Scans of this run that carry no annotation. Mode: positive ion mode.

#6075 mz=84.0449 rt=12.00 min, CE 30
mz,intensity
53.0394,1
55.0551,13
56.0502,20
71.9524,1
84.0453,100

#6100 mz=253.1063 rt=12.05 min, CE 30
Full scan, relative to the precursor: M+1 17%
mz,intensity
57.0708,37
87.0088,22
98.9842,19
151.0394,11
169.0493,8
179.1057,100
197.0464,9
225.1121,19
235.0973,9
253.1064,10

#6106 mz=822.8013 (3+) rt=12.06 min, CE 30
mz,intensity
185.1640,31
217.1542,43
243.0975,100
342.1707,39
703.7260,36
704.0625,28
1012.5579,29
1069.0938,35
1069.5765,46
1070.0890,36

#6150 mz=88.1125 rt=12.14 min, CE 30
mz,intensity
56.0506,4
60.0817,3
68.0503,2
69.0706,3
70.0661,100
71.0691,2
72.0816,3
72.9986,10

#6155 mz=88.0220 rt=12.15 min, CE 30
mz,intensity
56.0506,6
60.0817,4
68.0503,3
69.0706,7
70.0661,100
71.0498,3
72.9987,11

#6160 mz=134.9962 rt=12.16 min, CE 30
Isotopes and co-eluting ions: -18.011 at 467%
mz,intensity
84.9604,100
91.0551,20
95.0501,10
106.0735,18
107.0489,48

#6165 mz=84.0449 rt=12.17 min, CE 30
mz,intensity
55.0551,13
56.0506,19
57.9197,1
68.0253,1
71.0845,1
71.9524,1
84.0453,100

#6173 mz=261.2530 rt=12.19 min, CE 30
mz,intensity
57.0708,77
81.0706,68
83.0861,85
97.1016,52
121.1022,71
161.1333,84
163.1483,98
179.1173,100
181.1581,85
242.1908,69

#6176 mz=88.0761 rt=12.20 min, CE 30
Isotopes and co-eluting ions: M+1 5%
mz,intensity
56.0506,1
68.0503,1
69.0706,2
70.0662,30
70.9857,1
72.9987,4
88.0761,100

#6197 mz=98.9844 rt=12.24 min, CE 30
mz,intensity
55.0551,1
58.0298,1
70.0661,1
71.0498,1
80.9745,1
83.0861,1
98.9844,100

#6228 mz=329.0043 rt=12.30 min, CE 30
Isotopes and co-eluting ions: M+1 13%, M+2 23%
mz,intensity
97.0653,3
98.9845,100
132.0441,4
174.9927,11
176.9901,3

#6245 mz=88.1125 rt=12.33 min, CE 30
mz,intensity
56.0506,5
60.0817,5
68.0503,3
69.0706,5
70.0661,100
71.0691,3
72.0451,3
72.9987,13

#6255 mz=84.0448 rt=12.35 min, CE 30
mz,intensity
53.0031,1
55.0551,13
56.0506,19
56.9659,1
67.0551,1
70.9783,1
71.9530,1
84.0453,100

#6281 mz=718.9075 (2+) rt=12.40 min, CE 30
mz,intensity
114.0552,23
183.1492,100
186.0877,32
211.1450,70
376.2220,36
565.8251,39
948.5157,39
1033.5797,89
1034.5934,40
1061.5840,46

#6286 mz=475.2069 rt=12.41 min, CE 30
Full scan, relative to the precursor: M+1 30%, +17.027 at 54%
mz,intensity
57.0344,3
59.0501,28
117.0916,5
134.0964,4
136.0395,6
148.0390,16
194.0813,71
195.0857,4
206.0813,100
207.0846,5

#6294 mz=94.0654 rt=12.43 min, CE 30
mz,intensity
53.0394,3
55.0551,2
58.9440,2
61.0296,4
67.0551,6
72.9354,3
91.0839,2
94.0656,100

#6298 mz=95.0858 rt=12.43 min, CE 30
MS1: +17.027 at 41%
mz,intensity
55.0551,22
67.0552,82
95.0860,100

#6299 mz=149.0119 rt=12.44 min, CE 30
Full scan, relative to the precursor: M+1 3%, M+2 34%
mz,intensity
84.9603,100
107.0501,17
121.0289,41
136.9517,18

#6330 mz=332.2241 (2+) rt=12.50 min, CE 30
mz,intensity
57.0345,13
58.0659,60
69.0705,11
98.0968,16
109.1012,14
113.0602,11
116.0707,23
126.1285,29
140.1438,52
158.1170,100

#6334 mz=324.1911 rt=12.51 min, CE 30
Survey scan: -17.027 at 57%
mz,intensity
97.0290,3
121.1022,3
123.0815,3
235.1314,100
236.1370,8
264.1603,10

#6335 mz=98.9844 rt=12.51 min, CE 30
mz,intensity
55.0551,1
56.0506,1
58.0298,1
69.0646,1
70.0661,1
71.0498,1
80.9745,1
83.0861,1
98.9844,100

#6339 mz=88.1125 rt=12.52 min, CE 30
mz,intensity
56.0506,4
60.0817,4
69.0706,4
70.0661,100
72.9986,12

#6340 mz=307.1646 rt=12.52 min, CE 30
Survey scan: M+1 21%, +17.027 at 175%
mz,intensity
175.1114,2
235.1345,100
236.1360,8

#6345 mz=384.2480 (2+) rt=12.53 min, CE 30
mz,intensity
57.0708,18
58.0659,27
59.0501,93
89.0601,100
98.0975,18
107.0858,17
123.0815,23
142.1238,51
158.1189,38
246.1678,28

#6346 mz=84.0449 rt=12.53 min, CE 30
mz,intensity
55.0551,14
56.0506,20
56.9659,1
67.0551,1
71.0072,2
71.9524,1
84.0453,100

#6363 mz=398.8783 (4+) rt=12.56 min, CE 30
mz,intensity
140.1430,100
359.0770,10
601.5539,12
602.0580,12
657.6257,11
658.1218,11
950.8372,9
1062.9561,14
1063.9735,9
1175.0741,10

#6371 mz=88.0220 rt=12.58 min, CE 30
mz,intensity
56.0502,4
60.0817,5
69.0707,8
70.0661,100
72.9986,12

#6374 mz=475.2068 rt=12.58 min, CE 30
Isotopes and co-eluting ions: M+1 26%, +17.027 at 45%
mz,intensity
57.0345,5
59.0502,36
117.0918,7
136.0396,9
148.0392,16
150.0917,4
194.0817,93
195.0861,6
206.0817,100
207.0841,5

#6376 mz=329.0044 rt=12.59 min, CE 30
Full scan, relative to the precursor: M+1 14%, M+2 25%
mz,intensity
95.0862,2
98.9843,100
174.9926,7
176.9901,4
193.0498,3
194.0817,2

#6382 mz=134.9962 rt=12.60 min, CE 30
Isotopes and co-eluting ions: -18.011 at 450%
mz,intensity
79.0549,16
84.9603,100
91.0551,8
95.0501,12
106.0735,9
107.0502,43
110.1365,8

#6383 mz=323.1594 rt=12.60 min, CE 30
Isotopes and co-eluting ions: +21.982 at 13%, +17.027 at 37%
mz,intensity
69.9095,6
175.1114,4
235.1345,100
236.1360,7

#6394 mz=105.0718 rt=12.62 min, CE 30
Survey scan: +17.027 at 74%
mz,intensity
53.0397,9
58.0659,9
60.0817,31
72.9378,10
73.0465,57
91.0566,100
105.0700,45

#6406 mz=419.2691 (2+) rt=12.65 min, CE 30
mz,intensity
59.0501,7
71.0861,12
83.0501,100
89.0603,7
98.0974,8
116.0708,12
127.0756,8
149.0230,9
158.1171,75
416.2633,8

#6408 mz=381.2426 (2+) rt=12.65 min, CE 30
mz,intensity
72.0816,5
83.0502,100
84.0533,5
98.0974,8
113.0600,4
115.0761,6
116.1076,17
127.0756,7
158.1171,62
159.1212,5

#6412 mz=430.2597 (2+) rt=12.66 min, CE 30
mz,intensity
83.0501,100
84.0534,5
115.0763,6
116.0709,5
158.1185,9
597.3792,24
598.3807,6
701.4170,45
702.4211,20
703.4125,5

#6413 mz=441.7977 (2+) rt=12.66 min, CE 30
mz,intensity
72.0816,7
83.0501,46
97.0662,5
98.0965,12
113.0601,7
116.1077,25
127.0757,6
158.1169,100
159.1213,11
398.2531,6

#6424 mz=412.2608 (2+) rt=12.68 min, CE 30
mz,intensity
59.0501,7
71.8460,10
83.0501,100
89.0604,10
101.0602,11
115.0751,9
123.0815,7
144.1012,34
398.2531,14
416.2619,21

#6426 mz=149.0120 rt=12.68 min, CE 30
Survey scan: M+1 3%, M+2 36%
mz,intensity
63.0676,15
84.9603,100
93.0272,16
121.0289,28

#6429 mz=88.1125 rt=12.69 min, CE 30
mz,intensity
56.0502,4
60.0817,3
68.0503,2
70.0661,100
71.0379,4
72.0451,3
72.9987,13

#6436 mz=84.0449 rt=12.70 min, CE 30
mz,intensity
53.0031,1
55.0551,14
56.0502,18
71.9530,1
84.0453,100

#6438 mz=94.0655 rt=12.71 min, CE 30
mz,intensity
51.0126,2
61.0292,4
65.0394,3
67.0551,6
91.0551,3
94.0656,100

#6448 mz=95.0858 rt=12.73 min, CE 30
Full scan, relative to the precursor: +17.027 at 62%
mz,intensity
55.0551,21
67.0550,98
78.9184,11
93.0706,12
95.0862,100

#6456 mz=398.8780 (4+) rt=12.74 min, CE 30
mz,intensity
140.1430,100
141.1469,8
601.5539,9
602.0524,13
657.6097,9
950.8372,9
951.8391,6
1062.9510,15
1063.9735,8
1176.1063,8

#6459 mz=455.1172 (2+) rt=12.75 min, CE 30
mz,intensity
71.4795,4
114.0374,13
151.9841,6
160.0427,100
176.0714,16
217.0636,13
220.0420,6
241.0295,33
297.0885,6
416.0928,10

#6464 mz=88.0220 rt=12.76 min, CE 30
mz,intensity
56.0502,4
60.0817,4
69.0705,7
70.0661,100
71.0498,2
71.9784,2
72.9987,13

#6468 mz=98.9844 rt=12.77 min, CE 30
mz,intensity
55.0551,1
58.0298,1
69.0341,1
70.0656,1
71.0498,2
83.0861,2
98.9844,100

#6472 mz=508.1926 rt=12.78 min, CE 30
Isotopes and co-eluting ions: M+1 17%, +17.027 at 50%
mz,intensity
57.0345,5
59.0502,39
117.0916,8
136.0397,6
163.0139,7
181.0241,7
193.0727,5
194.0814,79
239.0679,100
240.0706,6

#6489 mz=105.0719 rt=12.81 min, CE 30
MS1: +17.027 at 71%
mz,intensity
53.0394,16
60.0817,37
72.9378,10
73.0462,70
90.0604,11
91.0568,100
105.0704,44

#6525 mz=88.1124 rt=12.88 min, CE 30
mz,intensity
55.0551,3
56.0502,6
60.0817,6
69.0706,3
70.0662,100
72.0451,4
72.9987,14

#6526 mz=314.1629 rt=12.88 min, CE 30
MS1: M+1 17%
mz,intensity
57.0708,4
83.0854,2
91.0550,8
95.0862,2
109.1013,4
149.0230,3
282.1362,34
300.1476,100
301.1510,6
314.1634,12

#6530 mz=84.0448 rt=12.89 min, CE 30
mz,intensity
53.0397,1
55.0551,16
56.0506,20
71.9530,1
84.0453,100

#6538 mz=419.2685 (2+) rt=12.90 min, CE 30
mz,intensity
71.0861,6
72.0816,5
83.0501,100
98.0964,8
113.0599,5
115.0762,5
116.1075,15
127.0756,5
158.1171,72
159.1214,5

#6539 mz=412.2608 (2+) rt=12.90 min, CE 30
mz,intensity
83.0502,100
84.0811,5
99.0806,3
102.0550,8
115.0761,6
127.0755,3
142.1237,5
144.1013,38
145.1059,3
398.2530,3

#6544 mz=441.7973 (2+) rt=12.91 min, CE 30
mz,intensity
69.9201,6
83.0502,100
84.0533,5
98.0965,9
113.0600,4
115.0763,10
116.1076,16
127.0757,7
158.1170,87
159.1212,6

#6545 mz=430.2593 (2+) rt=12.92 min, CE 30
mz,intensity
83.0502,100
84.0532,5
115.0760,7
116.0708,4
158.1168,8
597.3767,20
598.3750,6
701.4124,60
702.4178,28
703.4227,5

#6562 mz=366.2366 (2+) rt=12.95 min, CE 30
mz,intensity
72.0815,4
83.0501,100
84.0532,5
98.0973,7
115.0761,6
116.1075,13
127.0755,5
142.1236,7
158.1169,68
159.1213,5

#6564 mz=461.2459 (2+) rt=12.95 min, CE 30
mz,intensity
83.0501,100
84.0534,8
97.0653,9
98.0975,12
115.0751,11
116.1077,13
123.0802,9
158.1167,43
322.1331,18
340.1448,9

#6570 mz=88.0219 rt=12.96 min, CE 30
mz,intensity
56.0502,4
58.0659,2
60.0817,5
69.0706,12
70.0662,100
72.9986,14

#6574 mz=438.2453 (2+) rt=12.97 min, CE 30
mz,intensity
71.0862,8
72.2479,10
83.0501,92
98.0975,9
113.0601,11
116.1074,36
158.1168,100
159.1213,12
322.1277,9
717.3964,15

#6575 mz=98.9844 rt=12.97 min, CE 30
mz,intensity
55.0551,1
71.0498,1
83.0861,1
98.9844,100

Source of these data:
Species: Homo sapiens
MS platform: Agilent 6545 QTOF
Extract: 80% methanol
Genotype: KDM2B knockdown (shKDM2B)
Material: breast cancer cells
Strain: MDA-MB-231
Sample: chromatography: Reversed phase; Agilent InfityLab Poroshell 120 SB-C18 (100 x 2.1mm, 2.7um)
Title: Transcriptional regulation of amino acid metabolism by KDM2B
